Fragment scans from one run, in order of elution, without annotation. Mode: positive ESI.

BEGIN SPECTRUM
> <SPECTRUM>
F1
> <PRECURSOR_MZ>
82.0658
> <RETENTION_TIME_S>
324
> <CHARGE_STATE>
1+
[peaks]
53.0029 999
53.9982 282
82.0657 167
67.9900 154
78.0093 54
END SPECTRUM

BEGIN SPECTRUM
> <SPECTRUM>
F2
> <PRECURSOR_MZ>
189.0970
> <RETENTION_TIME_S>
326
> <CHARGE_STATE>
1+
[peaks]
105.0037 999
86.9933 639
147.0504 374
121.9731 142
68.9829 125
165.0608 107
123.0141 98
84.9604 68
118.9497 67
148.0275 64
147.0312 61
129.0207 58
106.0046 46
83.0862 44
120.9652 43
136.9601 42
119.9574 42
170.9630 39
88.9531 36
129.0402 36
96.9957 33
148.0516 31
147.9519 30
128.0199 29
119.9955 29
165.1770 29
87.9941 28
150.8340 28
END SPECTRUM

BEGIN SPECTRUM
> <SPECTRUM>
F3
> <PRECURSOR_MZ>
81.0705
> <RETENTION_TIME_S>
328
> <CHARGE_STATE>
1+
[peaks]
81.0705 999
79.0549 596
53.0393 111
66.0470 29
56.0292 27
END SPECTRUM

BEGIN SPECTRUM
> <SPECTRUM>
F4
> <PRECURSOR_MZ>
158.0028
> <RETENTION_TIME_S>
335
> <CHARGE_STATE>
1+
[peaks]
111.9687 999
125.0028 810
106.9924 564
129.9792 226
95.9739 204
97.0080 150
125.9850 124
70.9424 120
78.9976 95
139.9634 88
54.9476 69
115.9641 69
88.9529 63
127.9806 61
158.0030 60
113.9843 56
56.9656 49
113.9638 43
132.9795 42
90.9483 37
END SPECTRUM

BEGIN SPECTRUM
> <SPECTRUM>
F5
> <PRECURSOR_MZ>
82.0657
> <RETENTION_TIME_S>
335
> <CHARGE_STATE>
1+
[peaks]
53.0029 999
53.9982 203
82.0657 192
67.9899 105
71.0299 51
69.9848 49
70.0642 40
END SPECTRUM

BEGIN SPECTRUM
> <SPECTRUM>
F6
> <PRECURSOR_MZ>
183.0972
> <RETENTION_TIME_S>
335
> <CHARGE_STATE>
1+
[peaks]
113.9640 999
141.9586 360
99.0037 279
159.9693 256
131.9744 210
97.9692 202
72.9377 129
56.9429 43
90.9482 36
164.9702 34
80.9932 30
118.9428 21
END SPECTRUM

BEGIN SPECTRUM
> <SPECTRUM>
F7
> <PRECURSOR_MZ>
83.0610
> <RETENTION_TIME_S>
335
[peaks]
55.0549 999
83.0610 119
53.0393 29
END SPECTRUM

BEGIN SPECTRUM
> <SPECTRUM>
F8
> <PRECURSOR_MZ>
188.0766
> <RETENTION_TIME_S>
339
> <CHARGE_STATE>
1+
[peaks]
128.0195 999
147.0503 699
146.0298 692
113.9640 596
105.0036 542
86.9933 499
110.0090 258
165.0607 179
164.0404 167
100.0248 152
118.0350 149
131.9742 145
159.9693 127
97.9691 125
141.9587 125
123.0139 117
147.0309 96
120.9755 82
68.9829 77
119.9754 73
72.9376 69
117.9520 61
138.9139 54
82.0145 54
87.0299 51
65.9370 51
END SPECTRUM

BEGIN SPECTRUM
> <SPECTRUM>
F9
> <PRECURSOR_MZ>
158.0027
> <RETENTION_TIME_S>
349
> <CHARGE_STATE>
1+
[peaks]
125.0028 999
106.9924 751
111.9688 557
97.0082 183
78.9977 123
129.9794 117
95.9739 117
139.9633 70
56.9655 62
70.9425 62
88.9529 44
158.0031 37
135.0328 36
54.9475 33
117.0227 31
63.0028 29
113.9639 26
113.0599 21
END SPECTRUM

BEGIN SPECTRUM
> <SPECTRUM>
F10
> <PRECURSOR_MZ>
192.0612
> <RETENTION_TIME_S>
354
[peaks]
128.0195 999
99.0038 794
150.0144 784
132.0040 273
126.9983 259
110.0090 247
146.0300 130
80.9933 117
123.9647 111
169.0346 110
100.0249 105
122.0197 102
108.9879 58
82.0143 52
104.0092 49
146.0453 41
60.0819 40
53.9551 38
105.0035 37
58.0730 36
END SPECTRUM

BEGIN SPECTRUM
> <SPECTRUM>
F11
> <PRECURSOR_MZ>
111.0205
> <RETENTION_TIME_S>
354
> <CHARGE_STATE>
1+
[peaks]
88.0048 999
97.0100 157
78.9996 103
79.0185 74
56.9655 70
60.0451 31
END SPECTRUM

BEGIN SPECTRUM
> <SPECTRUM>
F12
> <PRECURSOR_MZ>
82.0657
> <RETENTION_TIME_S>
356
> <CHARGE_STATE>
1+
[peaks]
71.0298 999
53.0029 408
62.0245 359
53.9982 72
82.0658 60
67.9899 45
80.0352 34
61.9569 24
55.0403 21
67.9988 20
END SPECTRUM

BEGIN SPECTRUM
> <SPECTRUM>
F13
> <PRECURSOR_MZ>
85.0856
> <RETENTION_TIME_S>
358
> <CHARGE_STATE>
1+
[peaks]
69.0706 999
58.0659 778
71.0736 145
68.0297 104
END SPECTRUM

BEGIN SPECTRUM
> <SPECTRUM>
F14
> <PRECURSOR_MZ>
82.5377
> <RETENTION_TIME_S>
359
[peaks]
71.0298 999
62.0245 320
53.0029 117
55.0550 104
80.0350 50
56.0503 23
53.9982 22
END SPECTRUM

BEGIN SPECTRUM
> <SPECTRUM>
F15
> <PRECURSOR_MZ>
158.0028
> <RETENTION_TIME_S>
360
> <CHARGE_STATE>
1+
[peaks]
125.0028 999
106.9924 709
97.0081 186
111.9688 140
78.9977 100
129.9793 43
158.0032 39
115.9647 39
56.9656 32
95.9740 24
70.9424 23
END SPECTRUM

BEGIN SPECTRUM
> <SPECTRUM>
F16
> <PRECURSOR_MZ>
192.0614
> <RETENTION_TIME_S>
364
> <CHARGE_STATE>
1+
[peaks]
128.0195 999
99.0038 455
150.0144 433
110.0091 263
132.0037 189
126.9984 165
146.0301 125
123.9647 85
80.9933 83
169.0342 81
82.0143 68
68.9829 56
100.0247 51
133.0650 48
151.0352 46
160.0506 42
122.0195 35
151.0243 33
108.9877 30
78.9021 28
86.9934 27
176.8445 26
178.8171 26
54.0770 23
END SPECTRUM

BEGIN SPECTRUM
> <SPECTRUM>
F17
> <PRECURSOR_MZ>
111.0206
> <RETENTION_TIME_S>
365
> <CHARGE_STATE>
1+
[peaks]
88.0048 999
97.0101 162
78.9996 124
79.0185 69
56.9655 60
60.0451 34
END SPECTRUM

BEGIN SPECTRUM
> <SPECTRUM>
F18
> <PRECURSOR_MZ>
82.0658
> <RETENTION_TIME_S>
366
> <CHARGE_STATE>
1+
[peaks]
71.0298 999
62.0245 297
53.0030 278
80.0350 59
53.9982 53
82.0656 42
78.0092 37
53.0193 37
67.9898 30
55.9915 27
58.9971 26
53.9085 24
END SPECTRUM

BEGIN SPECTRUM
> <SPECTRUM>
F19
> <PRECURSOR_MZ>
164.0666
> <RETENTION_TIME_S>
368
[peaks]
122.0196 999
100.0249 646
82.0144 288
118.0352 197
104.0092 76
141.0510 48
140.0301 25
99.0039 25
82.1112 21
62.0171 21
123.0406 20
END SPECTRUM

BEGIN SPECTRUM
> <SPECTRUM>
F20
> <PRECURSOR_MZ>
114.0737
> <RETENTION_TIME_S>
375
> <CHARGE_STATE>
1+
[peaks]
91.0579 999
73.0475 839
72.9378 436
90.9483 122
91.0012 116
71.0298 114
62.0245 39
96.0813 36
61.0111 32
69.0706 26
93.0369 25
82.9457 24
END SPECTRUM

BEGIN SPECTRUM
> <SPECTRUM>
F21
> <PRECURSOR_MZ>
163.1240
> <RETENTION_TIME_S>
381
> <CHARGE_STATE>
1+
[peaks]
136.0475 999
146.0318 946
100.0248 854
106.0736 343
82.0143 316
118.0363 294
122.0197 181
105.0704 114
135.0441 91
123.0404 85
141.0508 83
90.0424 71
108.0527 65
117.0337 51
140.0298 29
141.0336 26
55.0008 25
89.0390 23
END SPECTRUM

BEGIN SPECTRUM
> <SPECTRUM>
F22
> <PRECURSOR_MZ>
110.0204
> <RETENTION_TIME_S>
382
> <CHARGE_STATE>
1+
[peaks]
87.0046 999
77.9994 791
END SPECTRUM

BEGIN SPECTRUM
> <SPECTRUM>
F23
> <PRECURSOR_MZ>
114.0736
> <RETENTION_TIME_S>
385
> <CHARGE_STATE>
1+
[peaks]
91.0580 999
73.0475 750
72.9378 227
71.0299 82
90.9483 74
114.0737 58
91.0011 54
62.0245 26
100.0065 25
69.0705 22
END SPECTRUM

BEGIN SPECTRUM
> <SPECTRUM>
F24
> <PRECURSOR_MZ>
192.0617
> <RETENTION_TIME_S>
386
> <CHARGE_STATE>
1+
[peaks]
128.0196 999
110.0091 242
146.0301 135
169.0349 115
100.0248 105
123.9646 82
82.0144 65
151.0353 59
150.0146 46
148.9773 43
166.9881 34
168.9397 33
86.9933 33
104.0337 32
151.0248 28
144.8159 28
156.0426 26
180.8158 26
90.0263 24
96.9960 24
END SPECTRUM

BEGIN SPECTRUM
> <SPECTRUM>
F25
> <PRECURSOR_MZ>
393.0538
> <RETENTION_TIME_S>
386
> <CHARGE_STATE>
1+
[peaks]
233.0270 999
163.0391 350
185.0211 180
377.0478 58
215.0162 24
145.0287 22
END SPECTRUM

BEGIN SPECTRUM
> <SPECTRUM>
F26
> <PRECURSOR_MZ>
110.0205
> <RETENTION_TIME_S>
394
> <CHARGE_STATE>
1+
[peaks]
87.0047 999
77.9994 895
72.9379 24
END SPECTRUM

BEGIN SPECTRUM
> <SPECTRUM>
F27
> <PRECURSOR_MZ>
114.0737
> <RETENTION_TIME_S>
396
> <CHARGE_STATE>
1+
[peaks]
91.0580 999
73.0475 763
72.9378 239
71.0298 127
90.9482 80
114.0738 55
91.0011 47
62.0245 44
96.0813 33
69.0706 25
END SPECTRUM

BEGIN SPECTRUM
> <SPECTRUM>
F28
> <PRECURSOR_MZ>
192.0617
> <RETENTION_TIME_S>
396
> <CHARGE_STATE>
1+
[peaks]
128.0196 999
110.0091 307
146.0299 135
169.0347 87
168.9399 75
123.9647 74
82.0143 61
100.0248 53
151.0605 45
151.0354 37
105.0036 35
68.9828 33
148.9770 30
86.9934 29
68.0200 24
59.0178 23
128.9753 23
END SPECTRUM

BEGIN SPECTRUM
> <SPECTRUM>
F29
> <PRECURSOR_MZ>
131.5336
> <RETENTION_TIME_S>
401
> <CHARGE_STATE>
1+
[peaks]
88.0049 999
122.0196 679
99.0038 217
78.9997 203
88.0238 193
97.0099 147
79.0187 129
115.9644 82
104.0089 74
80.9933 53
73.0475 41
112.0763 41
END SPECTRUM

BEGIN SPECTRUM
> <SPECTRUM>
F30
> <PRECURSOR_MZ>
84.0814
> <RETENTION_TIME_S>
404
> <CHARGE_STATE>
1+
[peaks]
53.0030 999
84.0815 989
56.0503 756
78.8746 401
END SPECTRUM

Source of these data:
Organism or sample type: Gossypium
Acquired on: Q Exactive
Preparation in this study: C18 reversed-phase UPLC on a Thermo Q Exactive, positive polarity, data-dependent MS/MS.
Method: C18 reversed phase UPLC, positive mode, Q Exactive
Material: cotton leaves
Dataset: Massive Cotton pos gutcontent faeces
